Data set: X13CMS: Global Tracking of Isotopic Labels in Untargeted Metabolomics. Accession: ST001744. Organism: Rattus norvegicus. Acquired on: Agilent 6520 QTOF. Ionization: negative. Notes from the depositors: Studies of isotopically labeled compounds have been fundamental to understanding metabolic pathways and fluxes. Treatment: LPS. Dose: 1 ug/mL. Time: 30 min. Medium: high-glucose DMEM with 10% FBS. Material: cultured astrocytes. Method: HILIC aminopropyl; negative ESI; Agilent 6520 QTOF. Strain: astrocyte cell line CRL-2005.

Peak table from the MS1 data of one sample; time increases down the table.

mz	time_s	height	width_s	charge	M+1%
180.951	2067	8.6e3	39	-	-
178.969	2067	5.9e3	45	-	-
143.030	2067	2.7e3	88	-	-
123.992	2067	2.5e3	23	-	-
304.114	2072	3.6e3	20	-	-
118.951	2072	2.9e3	34	-	-
196.926	2073	2.3e3	46	-	-
145.096	2079	3.0e3	156	-	-
118.049	2081	5.1e3	87	-	-
154.060	2082	3.9e3	50	-	-
194.938	2086	2.6e3	15	-	-
181.006	2090	2.8e3	126	-	-
122.974	2091	3.3e3	8	-	-
248.076	2096	5.3e3	37	2	27
497.162	2101	2.8e3	33	-	-
114.980	2106	3.2e3	226	-	-
188.938	2112	2.2e3	137	-	-
281.246	2117	2.6e3	161	-	-
179.051	2122	3.5e3	234	-	-
215.031	2122	3.0e3	93	-	-
194.904	2122	2.4e3	7	-	-
239.015	2124	3.6e3	41	-	-
100.985	2126	8.7e3	363	-	-
116.960	2127	6.8e3	305	-	-
122.967	2128	4.4e3	224	-	-
56.996	2132	1.1e4	364	-	-
166.956	2133	2.6e3	249	-	-
442.107	2135	2.7e3	30	-	-
194.904	2136	3.2e3	8	-	-
194.934	2137	2.8e3	8	-	-
274.058	2157	3.3e3	222	-	-
247.042	2157	2.3e3	89	-	-
143.032	2160	3.1e3	141	-	-
344.029	2164	4.5e3	54	-	-
154.026	2166	3.6e3	39	-	-
350.037	2166	3.2e3	50	-	-
113.020	2166	2.6e3	23	-	-
308.073	2167	8.2e3	38	1	17
261.108	2167	6.0e3	20	-	-
272.086	2169	2.3e3	39	-	-
155.066	2180	3.0e3	10	-	-
294.085	2189	2.5e3	41	-	-
194.931	2198	3.0e3	18	-	-
194.904	2201	4.3e3	59	-	-
199.968	2203	7.8e3	28	-	-
194.912	2210	4.4e3	7	-	-
330.077	2210	3.1e3	31	-	-
391.001	2210	3.0e3	38	-	-
375.027	2217	8.7e3	39	1	23
194.931	2224	3.5e3	9	-	-
143.029	2227	2.8e3	10	-	-
194.905	2234	5.0e3	18	-	-
667.183	2237	2.7e3	31	1	42
317.021	2238	3.8e3	27	-	-
176.043	2240	2.8e3	241	-	-
174.955	2242	3.0e3	12	-	-
194.904	2243	5.2e3	6	-	-
194.932	2243	3.7e3	6	-	-
194.911	2247	5.8e3	14	-	-
113.020	2247	2.7e3	16	-	-
281.245	2249	2.5e3	154	-	-
242.075	2272	2.3e3	77	-	-
232.923	2273	4.6e3	100	-	-
113.020	2273	2.5e3	13	-	-
134.972	2279	6.3e3	316	-	-
154.946	2281	4.8e3	217	-	-
334.091	2285	3.1e3	8	-	-
289.103	2289	2.5e3	20	-	-
272.881	2291	2.3e3	90	-	-
548.143	2291	2.3e3	25	-	-
259.126	2293	4.5e3	29	-	-
245.111	2294	7.1e3	31	1	14
247.042	2294	2.4e3	60	-	-
217.081	2296	2.3e3	11	-	-
174.954	2297	3.3e3	101	-	-
365.136	2299	3.0e3	33	-	-
285.097	2299	2.8e3	228	-	-
133.013	2303	7.8e3	47	-	-
356.028	2304	2.5e3	10	-	-
340.055	2306	8.8e3	21	-	-
179.049	2306	2.7e3	25	-	-
116.927	2307	4.7e3	132	-	-
158.533	2307	2.7e3	18	-	-
179.050	2308	2.4e3	78	-	-
274.065	2309	2.5e3	8	-	-
189.050	2312	6.8e3	28	-	-
480.125	2312	3.3e3	15	-	-
203.065	2312	4.7e3	38	-	-
194.908	2313	8.4e3	65	-	-
274.058	2313	2.4e3	38	-	-
233.076	2318	5.1e3	23	-	-
216.085	2321	2.4e3	20	-	-
230.105	2322	2.5e3	6	-	-
267.089	2323	3.6e3	27	-	-
231.074	2325	3.8e3	6	-	-
232.009	2325	2.2e3	19	-	-
319.093	2326	2.5e3	6	-	-
379.094	2326	9.6e3	23	-	-
545.156	2326	4.8e3	15	1	37
544.126	2326	2.7e3	15	-	-
188.055	2327	6.0e3	18	-	-
32.981	2327	3.6e3	21	-	-
507.051	2328	7.0e3	25	1	37
194.910	2328	5.6e3	11	-	-
689.166	2328	3.3e3	17	1	46
159.065	2329	3.3e3	28	-	-
351.099	2330	7.1e3	26	-	-
371.044	2330	5.2e3	23	-	-
219.063	2330	2.5e3	19	-	-
229.132	2331	5.2e3	21	-	-
685.193	2331	4.9e3	14	1	46
285.097	2331	3.2e3	375	-	-
239.058	2332	5.5e3	17	-	-
395.065	2332	2.3e3	29	-	-
373.079	2333	4.7e3	23	-	-
218.065	2334	4.7e3	19	-	-
205.037	2336	2.7e3	13	-	-
174.040	2338	9.4e3	18	-	-
189.067	2340	3.2e3	9	-	-
160.024	2342	2.6e3	15	-	-
194.905	2342	5.3e3	11	-	-
99.042	2342	4.2e3	16	-	-
300.047	2344	3.4e3	21	-	-
238.978	2345	4.6e3	22	-	-
131.034	2346	8.2e3	15	-	-
145.050	2346	2.9e3	14	-	-
139.000	2355	9.9e3	21	-	-
289.015	2361	3.0e3	8	-	-
196.070	2363	3.1e3	17	-	-
143.032	2367	3.6e3	308	-	-
99.041	2371	3.7e3	22	-	-
229.010	2372	5.8e3	24	-	-
174.953	2375	2.8e3	28	-	-
644.023	2377	6.7e3	20	1	28
650.032	2377	3.1e3	21	-	-
319.043	2380	2.3e3	19	-	-
289.030	2381	9.5e3	22	1	13
289.095	2381	3.6e3	21	-	-
129.018	2381	2.4e3	24	-	-
740.042	2386	2.8e3	17	-	-
71.014	2388	5.0e3	49	-	-
463.032	2388	2.8e3	23	-	-
192.983	2388	2.4e3	28	-	-
244.992	2388	2.2e3	8	-	-
685.102	2388	3.4e3	19	-	-
266.938	2389	4.2e3	11	-	-
371.014	2389	2.5e3	15	-	-
190.018	2390	4.5e3	17	-	-
138.970	2391	9.4e3	14	-	-
112.041	2391	4.0e3	38	-	-
305.042	2391	2.8e3	16	-	-
286.959	2391	2.3e3	9	-	-
136.987	2391	2.3e3	80	-	-
210.910	2392	8.6e3	10	-	-
282.943	2392	7.0e3	8	-	-
222.977	2392	4.6e3	10	-	-
342.910	2393	4.1e3	9	-	-
288.887	2394	6.2e3	11	-	-
602.998	2394	2.4e3	23	-	-
261.011	2395	3.4e3	11	-	-
587.024	2396	1.0e4	29	1	22
208.951	2396	4.4e3	10	-	-
268.922	2397	2.7e3	8	-	-
282.017	2398	9.5e3	26	2	21
535.032	2398	4.0e3	23	-	-
378.968	2399	2.9e3	18	-	-
545.026	2400	3.1e3	25	-	-
684.993	2402	4.5e3	21	-	-
176.926	2403	3.3e3	16	-	-
663.009	2406	5.8e3	18	1	24
178.962	2406	4.1e3	28	-	-
314.875	2407	5.4e3	14	-	-
232.882	2407	4.9e3	19	-	-
195.926	2408	4.4e3	21	-	-
336.856	2408	2.8e3	17	-	-
404.040	2408	2.2e3	28	-	-
218.904	2409	2.6e3	10	-	-
97.960	2410	5.0e3	21	-	-
420.008	2412	4.8e3	14	-	-
188.967	2412	2.8e3	7	-	-
134.914	2417	2.5e3	30	-	-
138.983	2418	4.3e3	21	-	-
254.907	2418	2.4e3	10	-	-
176.930	2419	3.1e3	7	-	-
252.913	2420	9.7e3	27	-	-
270.924	2420	3.9e3	13	-	-
291.019	2421	3.1e3	8	-	-
305.040	2421	2.5e3	10	-	-
447.110	2422	4.8e3	19	-	-
60.994	2423	4.2e3	14	-	-
190.016	2423	3.5e3	10	-	-
417.068	2424	4.4e3	27	1	24
166.013	2424	4.4e3	11	-	-
427.117	2424	2.8e3	8	-	-
146.019	2425	3.5e3	14	-	-
626.190	2429	4.9e3	23	-	-
56.996	2431	7.1e3	67	-	-
265.079	2435	2.5e3	26	-	-
146.023	2435	2.4e3	12	-	-
61.989	2436	6.6e3	49	-	-
